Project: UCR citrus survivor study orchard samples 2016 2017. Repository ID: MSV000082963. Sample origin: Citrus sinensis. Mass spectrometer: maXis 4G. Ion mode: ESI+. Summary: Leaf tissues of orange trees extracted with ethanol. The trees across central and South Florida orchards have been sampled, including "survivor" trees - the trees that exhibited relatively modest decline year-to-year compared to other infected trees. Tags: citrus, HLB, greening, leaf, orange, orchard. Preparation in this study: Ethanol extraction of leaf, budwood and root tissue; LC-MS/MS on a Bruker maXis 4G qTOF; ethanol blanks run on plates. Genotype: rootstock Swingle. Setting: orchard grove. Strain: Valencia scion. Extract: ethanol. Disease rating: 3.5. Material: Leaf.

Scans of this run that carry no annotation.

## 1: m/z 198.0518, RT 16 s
97.0257 38
105.0032 35
126.0311 35
129.0185 53
138.0511 34
146.0092 30
146.0270 114
151.0208 32
153.0260 34
164.0760 43
169.0002 27
169.0434 66
170.9986 32
172.0150 34
176.0349 38
186.0430 40
190.0361 72
198.0527 999

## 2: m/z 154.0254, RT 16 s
112.0102 63
123.0669 85
130.0148 67
131.0183 78
148.0280 100
154.0255 999

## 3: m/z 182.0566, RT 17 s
88.0350 39
99.0454 60
121.0307 30
123.0447 58
130.0841 38
136.0730 116
137.1030 33
142.0527 36
147.0401 39
150.0579 50
156.0673 49
162.0856 20
165.0538 110
166.0541 28
166.0846 34
182.0578 999

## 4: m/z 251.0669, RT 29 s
83.0376 77
84.9561 62
85.0293 128
89.0558 58
97.0306 139
112.0833 50
113.0589 81
120.0079 112
125.9837 147
138.0555 93
145.0481 426
158.0286 58
161.0710 132
163.0552 105
169.9862 85
186.0790 62
194.9553 62
198.9208 120
204.0378 50
211.0567 105
229.9315 58
231.0341 74
232.0842 50
232.1470 105
233.0637 132
234.0571 124
234.9510 112
235.0812 58
235.9476 101
251.0685 999

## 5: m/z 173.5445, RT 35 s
87.0454 78
97.0300 254
109.0267 85
110.9750 115
111.9815 68
118.9455 71
119.0049 112
119.0904 102
119.1141 37
122.0213 129
124.0772 108
128.0207 295
131.0186 135
132.0237 88
132.0428 75
134.9753 41
134.9981 71
137.0314 95
143.0005 129
146.0328 58
147.0485 132
148.0333 105
150.0120 68
152.9945 95
157.0452 91
161.0122 54
162.0361 572
162.2075 75
165.0054 54
170.9579 47
171.0404 999
172.0367 102

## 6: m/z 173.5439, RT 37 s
97.0274 70
109.0266 52
110.9754 48
115.0064 68
124.9953 41
128.0224 109
128.1244 30
132.0032 30
132.9588 36
133.0342 59
141.0316 66
142.9825 54
143.0134 54
145.0477 73
150.0149 43
158.9895 41
161.0206 59
162.0335 272
162.9935 52
171.0431 999

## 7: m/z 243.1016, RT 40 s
83.0224 85
118.9753 175
123.0806 145
131.0451 105
143.0059 165
143.0498 150
147.1036 150
159.0418 120
162.9852 100
164.0547 175
169.9299 180
171.9431 135
172.9253 135
173.0213 100
173.0564 235
173.1000 125
174.0416 310
177.0531 140
187.0450 110
189.0543 999
190.0588 105
194.9829 90
195.0527 80
197.0602 60
199.0717 85
201.0544 85
203.0970 110
207.0127 130
208.0952 85
211.0137 70
213.0576 115
223.9907 160
228.0759 85
228.1478 105
229.0878 210
243.0987 954

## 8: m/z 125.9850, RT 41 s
84.9595 999
96.9729 101
102.9682 191
108.9839 86
116.9674 80
118.9624 34
120.9764 114
125.9890 86

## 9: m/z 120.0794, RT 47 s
78.9839 191
91.0539 39
96.9946 255
103.0510 89
115.0036 209
120.0802 999

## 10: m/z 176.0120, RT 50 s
138.0147 720
139.0352 459
146.0431 599
147.0289 459
148.0242 420
149.0104 559
150.0226 999
156.9631 659
158.0163 720
161.0753 500
171.9876 400
172.9697 459
176.0113 519

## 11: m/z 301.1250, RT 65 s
78.0196 40
85.0263 87
97.0264 115
141.1451 76
153.0343 69
170.9895 94
172.0618 83
187.0348 90
214.0529 69
230.0406 54
230.9294 54
234.9883 50
237.0280 65
244.0663 43
244.9973 72
258.0161 87
259.0938 177
273.9986 65
274.0583 61
276.0452 97
285.0467 83
296.9946 123
301.1237 999

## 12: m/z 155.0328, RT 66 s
98.9984 91
101.0540 65
109.0192 97
113.0459 65
123.0059 84
125.0000 42
128.0158 88
133.9796 162
137.0215 856
155.0313 999

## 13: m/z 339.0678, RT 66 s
81.0702 132
97.0281 114
116.0732 96
118.0842 64
127.0403 111
145.0464 89
160.0607 75
161.0614 114
171.0364 107
176.0319 75
181.9182 157
193.1952 78
203.8451 75
223.0090 54
223.0429 82
225.0271 71
257.0316 64
268.2997 93
273.0849 107
280.0262 71
284.9001 82
299.9038 118
303.2308 64
308.0428 93
308.9130 57
310.9009 100
311.9140 57
315.9058 111
322.0863 86
322.9111 143
323.8480 68
325.1224 125
328.2002 78
337.0330 118
337.1025 739
339.0671 999

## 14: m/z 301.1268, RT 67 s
85.0259 69
121.0244 87
131.0505 77
153.0371 64
163.0396 32
167.0587 58
175.0344 58
189.0571 74
192.9866 40
209.0472 69
213.0340 48
231.1089 90
242.9917 53
248.9420 48
251.0153 50
259.0962 109
268.0657 74
271.1149 64
272.0414 74
272.9901 56
275.0470 66
279.0656 80
291.8988 58
295.9254 72
301.1237 999

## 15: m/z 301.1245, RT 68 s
129.0525 60
132.9634 39
139.0377 111
143.0007 48
147.0454 67
152.0571 84
159.0658 79
161.0579 48
175.0389 53
178.9904 51
191.0321 41
199.0156 58
206.8819 51
212.0395 46
216.9788 58
223.0105 60
231.0989 58
241.0309 41
244.9877 46
250.9375 46
256.8914 60
258.2231 41
259.0915 128
272.9756 58
281.0754 65
292.0012 39
293.1716 87
299.1340 63
301.1249 999

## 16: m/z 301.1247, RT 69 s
81.0296 35
85.0265 35
136.9906 33
144.9778 29
162.9545 41
163.0332 80
165.0206 45
166.0757 45
166.9980 29
175.0378 49
177.0007 35
183.0608 61
189.0551 53
201.0039 47
201.0352 47
201.0909 59
203.9324 41
212.9156 33
227.9200 45
229.0452 53
229.0827 39
231.0789 55
231.1048 67
232.1025 43
240.9096 25
242.0746 41
248.0265 51
252.9971 31
256.0057 47
259.0952 86
261.9737 43
263.9013 39
267.0037 67
281.1045 43
299.0563 33
301.1259 999

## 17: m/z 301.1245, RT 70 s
115.1309 36
123.0411 38
137.0206 38
140.0686 59
147.0838 43
157.0150 48
174.9790 39
175.0326 61
176.0406 36
179.0198 64
186.0404 41
188.9871 64
189.0242 39
202.0218 46
204.0379 84
208.0420 38
219.0169 45
223.0842 48
228.0473 46
231.0244 48
232.0489 46
235.0685 59
240.9960 48
243.1077 34
248.0210 46
254.0314 59
257.9164 34
258.8856 38
271.1122 34
277.0602 50
283.0118 39
285.0104 36
289.0468 55
290.0708 54
299.1636 39
301.1261 999

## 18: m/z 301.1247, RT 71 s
75.9978 36
89.0793 35
98.9773 35
99.9786 35
113.9636 34
114.0496 32
119.0681 54
121.0264 38
141.0450 29
143.0534 32
147.0423 36
153.0366 36
155.9878 38
167.0720 43
169.1368 31
175.0385 35
187.1512 34
201.0192 32
203.0501 92
223.0344 44
227.0654 34
229.9707 31
231.1056 74
232.0768 42
237.0297 30
244.9867 34
258.2598 52
259.1036 48
260.0700 36
263.9008 49
272.1337 35
279.0538 64
292.0379 48
299.0631 34
299.1635 51
301.1257 999

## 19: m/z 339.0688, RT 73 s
81.0719 73
85.0270 116
86.0937 59
101.0614 54
109.0312 59
121.0249 57
121.0677 50
127.0390 209
145.0454 132
145.0977 68
147.0273 68
163.0735 50
176.0730 82
196.0224 57
207.0714 52
215.1056 54
221.1885 64
231.0492 100
244.0399 52
244.0715 73
249.0569 116
250.0268 50
257.0485 59
263.0617 79
267.0159 68
271.0541 75
278.0095 68
281.0817 50
293.0728 59
295.1210 52
301.9756 77
316.9689 52
325.1142 68
337.0403 104
337.1059 999
339.0664 938

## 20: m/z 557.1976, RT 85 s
118.0624 25
132.0789 24
144.0799 37
146.0594 157
147.0633 23
159.0912 38
170.0607 21
188.0703 856
189.0731 98
205.0965 999
206.0995 122
555.1315 20

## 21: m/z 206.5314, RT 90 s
83.0462 227
98.9710 212
105.0319 666
118.0690 348
127.0368 197
128.9839 250
143.0704 257
144.9967 197
145.0279 484
146.0552 326
146.0832 167
147.0823 242
158.9943 235
159.0837 197
160.1107 129
164.0405 227
166.0764 189
174.1102 167
174.9859 167
176.0706 167
178.0482 999
179.0491 182
180.0173 227
187.0612 129
188.0701 303
189.0704 280
189.1265 204
190.1147 212
195.0318 273
201.0971 136

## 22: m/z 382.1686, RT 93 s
81.0684 147
82.0133 93
97.0267 110
99.0859 102
105.0172 314
109.0294 167
124.0885 110
127.0419 229
129.1074 88
145.0311 181
145.0503 362
147.0451 110
159.0270 113
161.0612 125
162.0248 88
165.0192 91
179.1019 91
182.0828 102
185.0933 88
187.0640 102
200.0687 139
215.1110 102
231.0488 515
245.1105 91
249.0598 999
260.0945 374
264.1228 127
279.0448 102
286.0480 161
313.1391 93
326.1040 93
344.1100 91
362.2579 125
363.2686 91
380.0638 110
380.1358 167

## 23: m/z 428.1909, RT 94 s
85.0259 49
89.0406 42
120.0703 48
121.0628 335
122.0674 48
127.0370 98
145.0247 96
149.0590 60
152.0704 50
152.1073 79
163.0642 54
177.0550 747
178.0537 48
185.0966 43
187.0695 40
187.1174 43
205.0118 43
247.1262 47
268.0823 111
269.0363 40
279.1180 41
287.0471 66
289.1221 40
305.1436 46
306.1545 46
307.0998 117
313.1412 61
314.1573 63
369.0475 60
387.0972 42
406.0669 51
406.0955 50
426.0730 94
426.1103 141
426.1809 149
428.1907 999

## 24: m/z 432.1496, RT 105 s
119.0841 72
127.0340 101
133.0566 64
138.0542 179
145.0483 103
149.0590 67
156.0668 173
166.0499 223
173.1315 52
177.0062 98
177.0530 350
182.0443 72
184.0606 784
185.0515 88
185.0691 57
203.0998 57
208.0971 65
220.0921 57
226.0721 93
243.0883 52
262.0717 62
268.0826 68
274.0637 72
274.9461 59
291.0816 54
310.0876 254
311.0964 181
328.0993 559
329.1064 103
346.1141 60
387.1651 90
402.2633 62
429.1594 81
429.2060 75
430.1334 78
432.1523 999

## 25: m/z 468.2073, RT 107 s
90.0525 114
99.0428 92
109.0324 67
116.0305 93
145.0298 78
157.0504 77
167.1146 88
169.1218 65
177.0334 81
177.0532 417
184.1001 147
189.0531 65
202.1085 534
203.1142 84
216.0859 160
218.0783 65
220.1220 97
229.1529 81
234.0769 189
243.0648 77
252.0286 72
262.1295 186
287.0443 160
288.0466 110
288.1178 99
306.1363 204
328.1393 999
345.1497 66
346.1476 479
364.1599 906
365.1621 145
443.0496 177
444.0537 158
465.1756 69
466.0713 81
466.1646 102

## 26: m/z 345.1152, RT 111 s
83.0850 15
85.0261 30
91.0514 25
95.0804 18
125.0575 33
143.1241 19
145.0494 14
147.0451 15
149.0543 15
149.0910 14
155.1039 17
159.0998 15
164.0768 21
166.9818 21
168.1109 16
171.0779 18
175.0057 28
181.0180 16
181.1229 25
182.0843 33
183.0828 23
190.9919 16
203.0762 17
237.0358 15
237.1063 16
270.1234 19
275.0945 19
279.0316 19
284.0875 19
293.0634 15
301.1230 51
312.1109 19
327.8571 17
334.9105 15
343.1329 35
345.1146 999

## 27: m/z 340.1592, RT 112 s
85.0266 35
127.0381 40
134.0592 45
145.0484 109
176.0327 25
176.0698 999
177.0719 124
178.0747 23
189.0396 42
231.0482 34
249.0594 68
338.1119 42

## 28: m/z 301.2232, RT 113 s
114.1157 26
115.0865 40
116.0618 32
125.0975 20
131.0034 19
136.1242 19
138.0179 20
145.0649 27
147.0425 46
158.1125 36
165.0332 20
170.1523 62
175.1107 19
177.0545 19
184.2015 23
186.0770 22
189.0083 26
203.1500 50
213.1586 35
214.1409 185
215.1363 19
221.0838 26
231.0110 27
231.1676 21
246.0164 19
249.0122 21
256.1614 36
256.2103 31
258.0771 33
277.0161 21
281.1832 19
284.2022 32
289.0489 25
290.0792 28
292.0541 46
301.2214 999

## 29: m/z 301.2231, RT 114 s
95.0480 17
112.0440 18
113.0670 18
115.0892 37
117.0751 24
119.0986 18
155.0363 20
158.1285 88
165.0351 23
170.1526 44
171.9361 20
181.0892 18
185.0097 27
189.0564 18
195.1446 24
197.0329 20
203.0761 21
203.1516 80
205.0948 20
210.0631 19
214.1470 112
215.1509 18
216.9291 22
227.0047 18
237.0273 19
244.0831 20
244.1103 21
245.1257 21
255.0262 21
256.1607 61
270.0783 18
280.0724 18
281.0369 24
282.8386 20
289.0554 27
301.2235 999

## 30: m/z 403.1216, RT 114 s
117.0357 47
133.1066 22
140.0683 48
145.0262 196
147.0420 42
149.0591 71
157.1187 24
175.0326 21
177.0038 41
177.0532 999
178.0586 139
207.0587 37
225.0726 54
226.0806 26
284.1165 21
294.1139 21
302.1334 22
317.0804 117
401.1103 154
403.1196 343

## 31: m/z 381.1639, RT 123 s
88.0088 102
119.0694 99
128.0690 211
131.1016 140
132.0703 105
149.1014 93
152.0696 96
164.0711 214
177.0582 199
200.0875 93
202.0792 158
213.0686 109
215.0368 109
217.1026 102
232.0712 124
243.1140 230
245.1006 195
257.0811 96
271.1088 571
273.1168 183
287.1095 133
289.1234 105
295.0751 121
299.0992 239
305.1108 140
313.1485 102
317.1127 136
331.0430 109
335.1244 999
336.1290 136
338.0630 245
341.0728 195
346.1382 96
349.0511 211
361.2061 133
379.0977 692

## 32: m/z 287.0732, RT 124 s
85.0269 54
102.0271 54
131.0484 54
137.0518 73
146.0649 52
147.0444 105
175.0333 65
177.0054 63
180.1048 65
183.1009 82
186.0397 52
186.1105 48
186.9727 54
187.0911 65
191.1230 63
199.0246 48
200.0691 61
205.0696 56
207.0634 284
211.0459 77
213.0446 56
218.0455 59
229.0840 230
230.0707 48
237.0919 92
239.1243 63
257.0689 92
258.0139 56
267.0999 77
270.0948 54
274.0163 59
275.0954 79
279.0347 50
283.1255 61
285.0190 56
287.0750 999

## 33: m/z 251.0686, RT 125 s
86.0947 75
93.0700 26
118.0629 65
120.0440 29
120.0796 446
127.1234 35
135.1129 31
146.0586 133
149.0011 35
153.0369 35
155.0840 28
157.1015 38
175.0020 39
187.0793 26
188.0710 79
189.0751 29
201.0957 33
206.0508 33
206.0809 999
207.0529 28
207.0870 86
208.1050 31
217.1605 56
219.0172 33
219.0628 34
220.0184 48
228.0752 43
229.0640 35
232.0322 35
233.0586 33
234.0741 43
239.0305 26
239.0606 34
241.0602 28
244.9970 38
251.0679 174

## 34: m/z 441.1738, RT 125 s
85.0295 49
97.0309 81
127.0381 81
140.0661 102
145.0479 132
147.0412 54
151.0387 49
161.1042 84
162.0576 59
175.0737 44
177.0550 143
188.0749 43
193.0444 85
194.0527 50
196.0588 77
201.0437 43
225.0403 54
251.0938 63
258.1030 90
261.1473 57
270.9461 60
274.0574 62
276.1268 99
277.1100 51
279.1693 62
283.1497 43
284.1203 43
289.0511 852
290.0636 72
395.1143 53
399.0334 46
422.1083 59
438.1825 59
439.1440 156
439.2092 197
441.1734 999

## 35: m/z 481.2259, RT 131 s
109.0264 292
119.0873 193
121.1014 451
128.0708 289
130.0601 132
147.0426 229
147.1200 114
149.0948 505
150.0788 117
151.0357 144
152.9787 114
160.0756 114
165.0875 160
167.1066 334
168.1077 156
178.0832 144
179.0323 120
189.0912 117
193.0488 250
195.1025 178
207.0679 156
239.9909 114
251.0651 479
259.1021 156
302.0646 187
311.0655 150
311.1470 999
313.1704 111
321.2268 135
329.0720 160
354.6592 111
415.0614 141
433.0764 117
439.1527 180
445.0810 129
463.2054 135

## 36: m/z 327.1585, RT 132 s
81.0686 224
85.0256 271
93.0661 299
107.0716 261
117.8783 215
122.0250 401
133.0967 392
145.0599 243
155.0874 233
175.1101 392
178.0557 252
179.1040 308
182.9898 243
211.0721 401
213.0555 336
213.0977 523
214.0872 401
215.0681 233
217.0715 233
228.0372 233
231.0415 252
239.0693 728
241.0470 999
248.1224 224
255.0626 308
259.1010 560
261.0392 233
271.0922 523
285.0900 467
285.1144 626
297.1154 392
298.1249 579
309.1266 233
317.1321 261
325.0676 514
325.0927 495

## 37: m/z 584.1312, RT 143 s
177.0546 84
207.0702 246
241.1332 83
245.0556 70
283.0639 206
313.0699 492
314.0724 176
323.0916 80
337.0722 78
339.0803 75
343.0849 120
353.0953 111
357.0444 70
369.0289 174
370.0232 80
387.0418 468
399.0368 131
405.0486 320
417.0605 115
419.0655 73
429.0492 85
433.1236 107
434.1135 105
437.0847 142
455.0989 309
518.1155 74
518.6089 148
524.1060 101
525.1124 73
537.0822 85
565.1572 195
566.1572 87
569.2150 84
581.3044 71
582.3227 71
584.1285 999

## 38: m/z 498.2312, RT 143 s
85.0290 141
120.0866 113
121.1006 177
134.0578 135
151.0369 97
152.0706 265
159.1192 108
162.0273 105
170.0810 298
171.0812 110
194.1605 160
207.0655 182
218.0801 102
218.1135 102
219.1027 113
235.0503 102
247.0809 99
273.1474 110
289.1302 132
299.2675 110
313.0700 273
318.0978 185
319.1569 157
335.1034 127
435.2036 108
444.2102 124
453.2036 135
455.1804 121
462.2060 124
480.2255 179
493.0735 121
495.1863 607
496.1694 298
496.2526 146
496.6684 340
498.2374 999

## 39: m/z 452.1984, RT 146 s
85.0283 114
116.0723 114
119.0465 250
146.0604 158
147.0796 195
157.0990 114
165.0556 127
165.1271 145
167.0337 118
167.0720 118
169.0507 121
182.0767 297
184.0553 133
186.0947 127
189.1310 213
201.0634 114
203.1056 118
207.1323 133
216.0649 118
217.0160 130
229.0937 127
242.0674 145
255.1898 176
269.1241 186
271.0561 139
276.1097 130
288.1183 145
302.1154 118
322.0546 114
365.1677 121
389.2453 124
399.0588 133
407.1671 173
429.1925 182
450.1661 142
452.1956 999

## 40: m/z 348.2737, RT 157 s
79.0454 42
81.0296 38
93.0678 64
97.1009 45
131.0853 65
148.0079 53
153.0232 68
158.9929 42
167.0958 42
179.0864 40
184.9889 40
191.0374 40
209.0822 68
222.1955 36
225.0101 65
231.0144 39
234.0946 36
270.0437 46
273.0732 81
286.9644 51
289.0674 39
309.1031 51
310.0708 114
311.0674 38
311.1083 65
312.2547 95
319.0597 36
319.0914 66
320.0800 65
328.0835 101
328.1143 36
330.2695 115
340.1195 38
346.1592 53
346.2435 59
348.2712 999
